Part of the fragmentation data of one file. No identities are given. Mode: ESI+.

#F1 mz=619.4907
Mass|rel. int.
46.065|1
57.069|1
177.108|1
321.231|1
337.237|1
337.260|1
339.251|13
340.251|1
430.485|1
619.489|100

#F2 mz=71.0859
Mass|rel. int.
41.040|100
41.066|2
43.054|53
53.939|4
55.935|39
56.025|9

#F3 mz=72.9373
Mass|rel. int.
43.018|5
43.038|13
44.012|2
44.059|10
45.034|19
45.053|3
55.935|72
55.962|1
72.937|100

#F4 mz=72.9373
Mass|rel. int.
40.018|10
41.039|32
42.033|4
43.017|6
43.043|11
44.013|11
44.047|1
45.034|48
45.060|2
55.935|100
55.961|3
55.970|1
72.937|89

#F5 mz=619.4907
Mass|rel. int.
100.111|1
124.079|1
184.072|1
201.094|1
216.916|1
335.136|1
337.236|1
339.253|11
379.294|1
415.088|1
525.181|1
558.629|1
587.779|1
619.489|100

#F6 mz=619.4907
Mass|rel. int.
46.065|4
64.978|1
201.090|1
201.104|1
254.017|1
282.993|1
337.231|1
339.250|14
340.253|2
619.489|100

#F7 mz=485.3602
Mass|rel. int.
64.967|16
75.042|29
85.101|24
100.114|11
118.124|19
184.070|9
204.020|14
204.120|14
219.061|10
241.230|14
254.981|8
260.971|20
279.215|7
299.176|13
337.267|17
349.887|22
398.862|11
416.967|14
435.359|14
442.340|20
467.388|7
485.361|100

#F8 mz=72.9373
Mass|rel. int.
42.152|1
43.018|3
45.034|17
45.061|1
55.934|51
55.999|1
56.057|5
57.055|2
72.938|100

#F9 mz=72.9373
Mass|rel. int.
43.018|6
44.051|30
44.997|12
45.016|6
45.034|36
55.935|87
56.142|1
72.937|100

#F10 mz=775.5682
Mass|rel. int.
86.098|1
184.072|61
185.075|11
757.556|100
758.558|13
775.562|4

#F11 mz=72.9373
Mass|rel. int.
42.035|21
42.059|1
44.014|5
45.034|33
45.258|2
55.935|83
56.053|3
72.938|100

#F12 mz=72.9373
Mass|rel. int.
43.019|26
43.044|1
43.179|2
43.362|2
44.049|26
44.075|1
44.133|1
44.225|2
45.034|27
46.051|1
55.935|85
56.070|5
56.090|2
56.208|3
56.942|4
72.938|100

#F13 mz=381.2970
Mass|rel. int.
88.979|18
100.111|21
111.041|9
117.956|7
133.100|11
169.081|8
173.097|17
181.080|11
194.083|9
196.205|5
215.143|14
236.073|5
275.844|9
298.300|4
319.798|5
321.967|12
340.193|4
345.201|2
349.045|2
349.089|4
350.270|9
381.296|100

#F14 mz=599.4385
Mass|rel. int.
100.112|64
133.079|23
165.125|72
176.802|28
179.135|35
206.158|24
209.190|63
219.093|71
313.264|31
321.238|100
349.881|50
394.835|81
441.777|79
453.397|93
454.337|47
489.418|90
501.124|75
518.758|87
519.073|55
521.804|79
551.313|51
567.150|26

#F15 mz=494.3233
Mass|rel. int.
57.070|7
253.042|7
309.104|22
310.105|2
365.166|100
366.170|9
421.229|49
422.233|4
477.291|8
478.294|1

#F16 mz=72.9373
Mass|rel. int.
41.026|10
41.038|10
43.019|4
44.013|4
44.050|11
45.035|28
45.061|1
55.935|70
55.963|1
56.041|1
72.938|100

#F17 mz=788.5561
Mass|rel. int.
57.071|1
111.045|4
129.053|4
183.102|2
201.113|14
255.154|2
313.138|1
313.236|100
314.240|8
401.215|20
402.223|3
441.283|1
513.341|60
514.344|12
529.262|12
530.266|2
531.356|1
641.387|6
642.390|3
771.520|4
772.524|1
788.548|26

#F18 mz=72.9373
Mass|rel. int.
42.009|4
43.017|20
44.050|15
45.033|7
45.051|5
55.935|70
56.056|1
72.937|100

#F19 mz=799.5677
Mass|rel. int.
55.055|2
98.983|1
100.109|1
184.072|59
185.077|11
226.950|3
350.893|1
481.271|1
582.334|1
602.323|1
644.436|1
750.431|2
781.555|100
782.397|1
782.564|28
782.942|1
783.011|1
799.570|8

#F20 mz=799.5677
Mass|rel. int.
80.951|4
81.070|3
86.095|2
90.976|6
100.112|3
184.072|92
185.075|11
201.101|2
275.085|4
341.268|2
481.267|1
598.481|1
614.755|2
682.363|2
687.646|1
707.853|1
757.720|2
781.555|100
781.647|4
782.011|1
782.563|62
799.569|7

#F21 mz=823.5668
Mass|rel. int.
86.096|2
126.001|4
146.980|2
184.073|93
185.074|5
414.869|2
437.857|2
441.302|3
612.844|2
640.499|2
652.516|2
670.175|2
764.487|7
764.925|2
765.492|2
767.674|2
791.546|1
803.400|2
805.284|1
805.559|100
806.557|11
823.562|49

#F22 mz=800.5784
Mass|rel. int.
86.096|2
90.975|1
173.131|1
184.072|53
185.075|2
500.312|2
582.349|1
642.982|1
662.859|2
736.816|1
782.566|100
783.569|24
800.580|7

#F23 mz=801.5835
Mass|rel. int.
60.081|4
90.978|5
133.085|2
184.072|61
185.076|7
186.075|1
416.229|2
494.305|1
576.325|2
639.496|1
783.459|1
783.570|100
783.740|2
783.798|1
783.942|1
784.391|1
784.574|15

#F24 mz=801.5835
Mass|rel. int.
125.000|5
184.073|59
185.077|5
650.295|2
664.811|1
748.462|2
782.350|1
783.459|2
783.571|100
784.321|1
784.477|1
784.572|15
784.697|1
784.966|1
801.575|11

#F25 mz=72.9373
Mass|rel. int.
41.039|14
43.017|5
44.049|4
45.034|51
55.054|6
55.935|79
55.963|2
56.086|3
56.296|2
72.937|100

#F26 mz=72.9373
Mass|rel. int.
43.000|4
45.034|37
50.534|6
55.934|66
55.955|2
56.035|1
57.055|3
72.937|100

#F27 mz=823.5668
Mass|rel. int.
64.978|2
86.096|2
90.973|2
184.072|71
185.076|12
186.072|2
232.856|1
456.345|4
582.205|3
602.340|2
619.871|1
676.323|2
697.364|3
764.481|3
779.504|3
805.372|2
805.475|2
805.553|100
806.386|1
806.554|15
806.919|3
823.564|28

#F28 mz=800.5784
Mass|rel. int.
184.073|63
185.076|4
461.177|1
735.741|1
782.567|100
783.436|1
783.568|24
800.574|9

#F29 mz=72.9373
Mass|rel. int.
41.038|9
43.017|2
44.050|17
45.034|65
45.052|21
55.935|78
72.937|100

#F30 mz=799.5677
Mass|rel. int.
55.054|4
86.096|4
183.977|2
184.072|99
185.078|11
226.949|6
395.216|2
606.622|1
660.439|1
685.658|1
732.324|5
781.488|2
781.554|100
782.386|1
782.564|64
784.090|1
799.566|35

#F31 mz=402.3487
Mass|rel. int.
55.054|1
69.070|4
71.086|1
81.070|1
85.100|1
111.040|1
125.134|2
136.052|11
137.058|19
138.067|18
139.068|2
149.095|2
150.066|9
163.074|1
165.088|2
177.091|49
178.094|2
206.126|1
346.286|1
359.294|1
373.310|2
402.348|100

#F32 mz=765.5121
Mass|rel. int.
86.097|2
514.455|4
638.451|12
639.448|2
697.525|100
698.529|17
765.512|3

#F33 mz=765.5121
Mass|rel. int.
82.065|1
86.095|3
102.129|1
514.456|3
612.860|1
638.448|15
639.458|1
697.442|1
697.524|100
698.469|1
698.528|24
742.357|1
765.515|4

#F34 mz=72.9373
Mass|rel. int.
41.038|6
43.018|7
44.048|7
44.997|12
45.033|50
55.935|90
55.968|1
56.746|7
57.057|2
72.937|100

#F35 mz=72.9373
Mass|rel. int.
41.190|3
42.035|7
43.019|8
44.049|10
44.998|23
45.035|22
55.935|54
55.970|1
72.937|100

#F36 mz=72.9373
Mass|rel. int.
43.018|26
43.030|10
44.014|11
44.051|29
45.035|27
45.521|2
46.065|9
55.934|53
72.937|100

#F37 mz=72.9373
Mass|rel. int.
41.026|18
41.038|10
43.038|4
44.051|3
45.034|40
45.083|2
45.213|1
55.053|3
55.935|100
55.973|1
58.984|2
72.937|64

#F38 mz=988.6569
Mass|rel. int.
111.044|6
129.055|7
153.906|3
155.104|2
183.099|4
201.110|7
313.236|45
314.240|3
401.213|9
513.340|43
514.340|3
529.264|3
601.320|6
713.446|19
714.452|3
729.365|6
841.487|5
842.495|3
859.501|2
888.244|3
971.618|4
988.655|100

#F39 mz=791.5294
Mass|rel. int.
86.096|2
540.474|3
664.465|13
665.469|1
723.539|100
724.542|19
791.527|5

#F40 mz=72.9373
Mass|rel. int.
41.027|7
43.018|22
45.033|8
45.197|2
55.934|88
72.937|100

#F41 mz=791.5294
Mass|rel. int.
86.097|1
540.471|4
664.467|10
665.469|1
723.540|100
724.543|22
791.526|5

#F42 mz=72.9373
Mass|rel. int.
43.000|7
43.019|24
44.050|17
45.015|6
45.035|26
45.066|1
45.221|3
55.934|76
58.041|7
72.937|100

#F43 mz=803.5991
Mass|rel. int.
124.995|1
130.156|1
184.073|61
185.075|10
521.254|1
757.481|2
785.491|2
785.586|100
786.589|17
803.599|4

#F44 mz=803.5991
Mass|rel. int.
60.081|2
184.072|48
185.075|7
785.585|100
786.588|13
803.591|5

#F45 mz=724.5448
Mass|rel. int.
64.977|3
86.096|5
87.101|2
88.110|1
111.045|2
146.982|5
273.163|2
313.232|1
428.738|3
468.774|3
520.800|1
540.473|2
541.479|6
542.481|1
632.134|2
664.454|2
665.272|1
665.466|33
665.691|1
666.470|3
674.379|1
724.543|100

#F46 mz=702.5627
Mass|rel. int.
83.087|1
86.096|2
124.997|1
184.073|100
185.077|18
186.077|2
226.951|1
684.538|3
702.560|23

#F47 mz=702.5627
Mass|rel. int.
87.100|1
184.073|100
185.075|19
226.951|2
277.215|1
362.925|3
684.553|2
702.561|22

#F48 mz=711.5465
Mass|rel. int.
86.096|4
146.981|1
506.490|1
528.474|9
652.464|39
653.466|7
665.134|1
711.538|100

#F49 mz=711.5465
Mass|rel. int.
86.096|6
89.060|1
146.981|2
528.473|11
529.468|1
652.465|34
653.465|5
711.539|100

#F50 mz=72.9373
Mass|rel. int.
44.050|33
45.034|29
45.054|4
45.216|1
53.039|12
55.935|95
57.059|4
72.937|100

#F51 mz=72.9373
Mass|rel. int.
41.038|7
43.041|18
43.065|1
44.013|10
44.050|17
45.034|11
45.051|3
55.934|45
72.938|100

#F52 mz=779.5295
Mass|rel. int.
86.093|1
118.121|1
184.076|1
208.057|2
528.474|2
551.078|1
652.463|11
653.461|2
711.539|100
712.541|22
712.794|1
712.826|1
779.532|7

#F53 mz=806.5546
Mass|rel. int.
58.065|4
59.073|19
60.081|3
184.073|100
222.089|7
310.176|4
341.120|3
422.306|3
425.212|3
477.312|2
478.325|2
537.340|19
550.350|4
606.412|4
621.429|12
648.423|4
650.437|18
661.464|29
662.467|9
690.467|3
706.459|5
806.553|27

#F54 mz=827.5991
Mass|rel. int.
80.947|1
86.097|3
104.106|2
184.072|66
185.077|6
304.091|1
376.112|1
388.186|4
500.312|2
559.321|1
585.353|2
613.343|3
628.395|2
643.409|2
672.419|3
682.442|1
683.454|2
688.411|2
809.587|100
810.589|13
827.600|12

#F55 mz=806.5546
Mass|rel. int.
59.073|36
184.073|100
222.088|13
239.089|5
310.173|5
341.122|5
354.130|4
425.217|4
477.320|3
480.269|4
537.340|25
538.349|4
550.348|5
606.412|7
621.434|19
622.443|4
649.429|3
650.439|17
651.443|3
661.469|23
760.542|5
806.552|42

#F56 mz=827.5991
Mass|rel. int.
100.112|3
104.108|3
125.000|3
184.072|53
185.077|12
186.074|4
363.100|2
388.187|7
500.308|3
501.251|2
559.273|2
559.320|3
613.347|3
628.391|6
629.343|2
643.408|2
672.418|5
683.452|4
783.537|2
809.587|100
810.585|15
827.600|15

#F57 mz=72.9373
Mass|rel. int.
41.039|3
43.018|12
44.050|12
44.996|7
45.034|18
55.935|59
55.975|1
56.691|2
72.937|100

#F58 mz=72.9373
Mass|rel. int.
41.038|2
43.018|3
44.013|3
44.050|16
44.071|1
45.033|14
45.242|3
45.471|2
55.934|66
56.934|7
72.938|100

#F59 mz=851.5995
Mass|rel. int.
46.067|3
90.977|4
108.944|3
163.146|5
184.072|88
185.073|9
511.826|1
525.376|4
546.456|2
555.396|3
652.372|2
729.566|1
742.472|1
771.588|2
833.586|100
834.195|2
834.588|9
835.456|1
839.226|1
851.593|24

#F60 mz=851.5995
Mass|rel. int.
86.095|3
158.958|4
184.074|48
185.072|6
507.357|2
540.448|2
549.482|4
551.500|3
558.153|6
558.422|2
632.768|3
653.116|2
683.440|3
700.958|3
713.364|2
773.444|7
792.531|4
833.587|100
833.946|3
834.374|2
834.592|27
851.596|49

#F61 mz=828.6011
Mass|rel. int.
86.096|8
146.980|3
166.059|2
184.073|80
246.079|2
428.220|2
478.402|2
545.380|5
599.459|2
623.373|2
624.371|2
625.377|4
628.384|3
669.371|11
683.450|30
684.451|12
713.462|2
728.445|4
782.525|4
810.599|100
811.601|21
828.609|21

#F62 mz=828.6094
Mass|rel. int.
86.096|4
184.073|54
185.076|3
366.292|2
545.382|6
624.363|3
625.396|3
644.412|2
669.374|4
682.432|4
683.446|46
684.459|7
685.451|2
712.443|2
723.448|4
728.444|7
729.450|3
782.526|4
786.479|2
810.599|100
811.601|18
828.612|13

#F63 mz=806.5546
Mass|rel. int.
59.073|24
184.072|100
185.073|3
222.087|7
233.146|3
282.106|4
310.175|3
341.119|3
354.132|4
425.217|4
504.661|3
537.340|17
550.349|3
606.407|4
621.434|11
649.420|4
650.439|6
661.468|72
662.468|22
706.467|3
760.542|3
806.552|26

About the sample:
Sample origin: Homo sapiens
Acquired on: 6545 Q-TOF LC/MS
Study: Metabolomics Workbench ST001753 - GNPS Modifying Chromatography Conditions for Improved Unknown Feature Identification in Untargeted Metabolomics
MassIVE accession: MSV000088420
